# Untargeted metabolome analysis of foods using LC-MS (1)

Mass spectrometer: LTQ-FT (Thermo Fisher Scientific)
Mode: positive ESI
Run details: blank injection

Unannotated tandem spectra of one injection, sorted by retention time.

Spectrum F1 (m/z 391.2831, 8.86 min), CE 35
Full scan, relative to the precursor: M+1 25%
mz,intensity
149.0478,100
150.0484,15
166.9631,72
168.0780,44
252.2840,22
261.0725,25
271.0691,43
280.0070,64
290.6998,26
331.9699,18
335.7758,23
349.9201,7
350.9405,9
356.3882,42
374.1974,15
375.0176,22

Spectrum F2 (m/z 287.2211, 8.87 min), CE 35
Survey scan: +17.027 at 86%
mz,intensity
144.8635,6
159.1355,2
162.9778,4
175.1656,17
183.0784,14
195.0758,7
199.0622,7
200.0411,6
214.1628,17
219.0292,4
222.9473,8
224.8368,31
227.0089,6
231.2375,3
241.0880,52
242.0576,6
243.1196,15
244.9605,2
245.9930,4
246.9931,4
254.0670,11
258.0775,2
259.1501,8
269.0673,100
283.1052,21

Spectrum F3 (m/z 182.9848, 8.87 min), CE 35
mz,intensity
141.8324,100
159.6667,3
165.0677,1

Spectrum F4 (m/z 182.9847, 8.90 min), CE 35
mz,intensity
141.9635,100
159.7789,3
165.0456,2

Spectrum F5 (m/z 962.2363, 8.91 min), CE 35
mz,intensity
917.8869,100

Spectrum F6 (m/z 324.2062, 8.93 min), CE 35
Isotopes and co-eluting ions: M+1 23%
mz,intensity
212.1198,3
268.1442,100

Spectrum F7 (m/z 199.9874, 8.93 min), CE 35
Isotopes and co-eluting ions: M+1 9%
mz,intensity
158.8564,100
176.7917,3

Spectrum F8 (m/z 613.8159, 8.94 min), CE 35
mz,intensity
351.0580,55
525.2383,100
555.1833,34
595.1208,27

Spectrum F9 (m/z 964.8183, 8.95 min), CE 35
mz,intensity
945.8370,100

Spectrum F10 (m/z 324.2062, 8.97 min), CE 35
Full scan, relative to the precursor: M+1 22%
mz,intensity
212.0859,2
268.1746,100
278.9361,2

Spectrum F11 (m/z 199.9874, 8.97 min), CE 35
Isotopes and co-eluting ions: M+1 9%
mz,intensity
158.8239,100
176.6495,1
182.1658,2

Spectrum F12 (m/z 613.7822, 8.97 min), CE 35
mz,intensity
327.8843,12
415.5098,27
481.2878,37
487.3272,17
521.1935,12
584.0196,100

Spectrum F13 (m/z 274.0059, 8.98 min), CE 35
mz,intensity
137.1350,14
161.1847,8
178.0428,22
192.2472,5
203.0326,34
217.2742,18
224.9745,13
228.2441,11
233.0192,80
246.1519,38
255.8527,100
257.1678,17

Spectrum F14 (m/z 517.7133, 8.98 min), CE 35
mz,intensity
435.7569,100
443.4573,36
457.3243,42
499.6758,51
509.0543,62

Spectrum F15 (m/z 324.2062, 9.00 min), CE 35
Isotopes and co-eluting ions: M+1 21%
mz,intensity
212.1427,3
268.2271,100

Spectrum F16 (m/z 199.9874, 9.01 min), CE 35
mz,intensity
158.9566,100
176.8904,2
182.0368,2

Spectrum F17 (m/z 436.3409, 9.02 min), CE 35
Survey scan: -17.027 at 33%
mz,intensity
300.1138,9
301.0588,14
338.2894,23
380.8107,2
391.0700,100
394.8898,4
401.7127,8
417.9591,23
420.1480,8

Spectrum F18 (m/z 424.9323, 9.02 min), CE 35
mz,intensity
171.1940,36
233.2057,22
257.0961,17
311.0094,100
312.9861,18
365.7584,64
406.4543,30
407.3298,38
410.0533,58

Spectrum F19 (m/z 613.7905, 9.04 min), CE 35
mz,intensity
329.7020,13
427.4586,24
451.4594,11
566.6856,9
575.5589,100
594.4229,36
595.6667,46
596.3049,80
611.3098,29

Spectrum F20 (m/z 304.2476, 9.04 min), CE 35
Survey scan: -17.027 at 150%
mz,intensity
183.1719,3
199.2456,2
218.9297,6
247.2057,2
256.9039,6
257.9136,5
258.8628,54
262.7982,100
263.9958,42
276.8207,17
280.9865,4
285.9126,18
286.7938,68

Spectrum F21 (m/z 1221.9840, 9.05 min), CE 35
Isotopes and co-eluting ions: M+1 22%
mz,intensity
747.1766,8
776.1521,6
779.0958,4
787.5400,4
836.4984,8
858.1417,7
866.2576,8
878.2599,8
879.1656,2
889.9937,24
971.1848,2
978.1146,29
979.2493,25
990.1243,71
991.0176,5
1090.0968,100
1091.1564,9
1109.0037,6
1139.5320,5
1202.0598,4

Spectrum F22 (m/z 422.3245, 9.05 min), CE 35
mz,intensity
262.2879,8
333.9506,3
344.8833,10
363.9778,9
376.2016,9
377.9678,7
380.9281,6
391.0551,100
393.1200,5
393.8092,2
395.4647,3
397.6707,7
404.0838,10
405.1465,6
406.1583,12
407.9751,7

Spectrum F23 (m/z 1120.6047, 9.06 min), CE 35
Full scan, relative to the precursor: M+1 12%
mz,intensity
970.2985,70
989.7372,100

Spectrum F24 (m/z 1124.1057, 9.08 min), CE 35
mz,intensity
604.1336,100

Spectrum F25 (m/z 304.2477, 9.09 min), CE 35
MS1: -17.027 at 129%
mz,intensity
196.0756,11
219.0169,6
258.1154,16
258.9698,6
262.9659,85
263.7997,66
280.8105,23
286.8105,100
288.7809,2

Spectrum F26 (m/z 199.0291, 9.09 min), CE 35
mz,intensity
66.9111,4
81.0647,3
82.8753,11
97.0611,10
107.1269,17
110.0958,2
110.9324,11
113.9332,3
121.0033,18
124.8898,6
126.1224,4
128.1538,4
157.9321,100
163.0103,26
171.0645,5
180.9774,35

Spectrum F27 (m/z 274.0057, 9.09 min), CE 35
mz,intensity
111.9782,41
187.0341,36
228.1602,23
233.1064,21
245.8726,43
247.0179,11
256.2746,100
256.8834,35

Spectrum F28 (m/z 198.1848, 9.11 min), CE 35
mz,intensity
67.0820,15
68.9134,11
71.8881,6
82.8855,81
85.9635,6
96.0278,4
97.0699,22
99.0712,5
99.9265,16
107.0594,40
111.0284,42
121.0626,94
122.9619,6
128.1582,17
156.9320,100
162.9798,55
179.9963,66
181.1485,8

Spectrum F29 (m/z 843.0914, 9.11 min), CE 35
mz,intensity
478.3819,13
820.9952,34
834.6808,100

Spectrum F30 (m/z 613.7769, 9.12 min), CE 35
mz,intensity
352.6827,83
358.1213,35
480.2731,42
567.1129,100
595.2082,42
596.1407,46

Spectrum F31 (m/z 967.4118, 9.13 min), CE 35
mz,intensity
957.8973,100

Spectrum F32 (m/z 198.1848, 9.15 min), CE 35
mz,intensity
59.9167,1
66.8964,8
68.8843,33
72.0023,14
78.9564,17
80.9929,23
82.9286,48
85.9448,6
92.9254,28
94.1112,4
94.9783,39
96.9849,72
100.1065,11
104.9905,7
107.1479,53
111.0124,21
113.9987,12
122.9920,5
126.0455,2
128.1003,12
135.1314,23
138.9417,22
141.1265,8
157.0570,100
163.0129,10
166.9332,3
169.9895,14
180.0208,37
181.0164,17

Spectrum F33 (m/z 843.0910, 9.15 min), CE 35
mz,intensity
400.1282,55
778.9679,100

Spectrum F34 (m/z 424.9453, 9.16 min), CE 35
mz,intensity
225.1270,15
257.1430,12
299.1999,8
321.9576,26
322.8091,14
365.9413,9
368.1795,48
369.1143,28
378.7827,30
381.4348,6
383.8359,25
386.8860,12
401.9473,40
406.9476,100
407.6717,33
410.2326,24
415.3004,5
418.4951,25

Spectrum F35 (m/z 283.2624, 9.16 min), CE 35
mz,intensity
108.9624,18
133.1422,10
149.0748,21
150.9527,7
177.0988,2
197.1706,8
202.9260,3
207.2101,6
213.2628,6
225.1768,2
227.1385,4
239.2386,10
242.0162,16
247.3020,48
265.0276,100
265.8436,6

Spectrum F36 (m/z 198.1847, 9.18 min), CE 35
mz,intensity
69.0426,6
70.0764,2
70.9682,4
80.9512,9
82.9501,21
85.9781,1
88.0232,2
91.0827,1
93.0982,21
94.9824,5
96.0999,9
97.0445,47
98.8831,4
99.9531,16
106.9649,19
108.9218,4
111.0033,6
111.9802,1
114.0168,12
120.9388,13
123.1427,3
128.0369,12
134.9470,10
139.0181,7
153.1637,2
154.1647,7
156.1310,13
156.9461,100
177.0598,7
180.0587,30
181.0962,4

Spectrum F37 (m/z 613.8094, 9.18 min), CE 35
mz,intensity
235.1458,33
266.0848,32
282.0121,41
287.2287,80
352.8383,60
357.8611,44
371.2079,23
403.7711,100
473.3571,72
538.2319,100
572.2491,82
595.2072,78

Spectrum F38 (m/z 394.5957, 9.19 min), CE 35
mz,intensity
132.8378,9
152.0034,11
198.8936,5
289.2348,7
310.1595,20
319.1642,23
331.2995,32
339.1323,14
347.7808,18
354.1109,16
363.2471,71
368.9194,18
374.0157,100
377.2104,52

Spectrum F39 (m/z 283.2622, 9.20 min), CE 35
mz,intensity
81.0863,3
88.9597,2
97.0578,2
133.0309,7
135.1480,8
139.0208,2
149.0612,5
151.1815,7
164.9550,4
166.8091,1
168.9909,2
177.1365,6
180.9991,2
183.1554,2
208.0752,2
213.1972,4
219.1692,3
224.7913,8
227.0423,2
237.1472,6
241.2837,22
241.9585,28
255.1492,3
265.2598,100
267.2900,1

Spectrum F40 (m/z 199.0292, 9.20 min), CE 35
mz,intensity
68.9288,8
70.9481,5
71.9971,5
75.0750,2
79.0343,5
80.9931,6
93.0518,9
94.9257,8
96.0982,3
96.9325,16
99.9713,5
101.0410,3
106.8619,4
111.0796,25
114.1411,2
115.0968,1
120.9187,12
124.9515,8
127.9609,4
135.0888,3
136.0940,3
141.8537,2
156.1687,5
157.9652,100
163.1654,11
187.1945,1
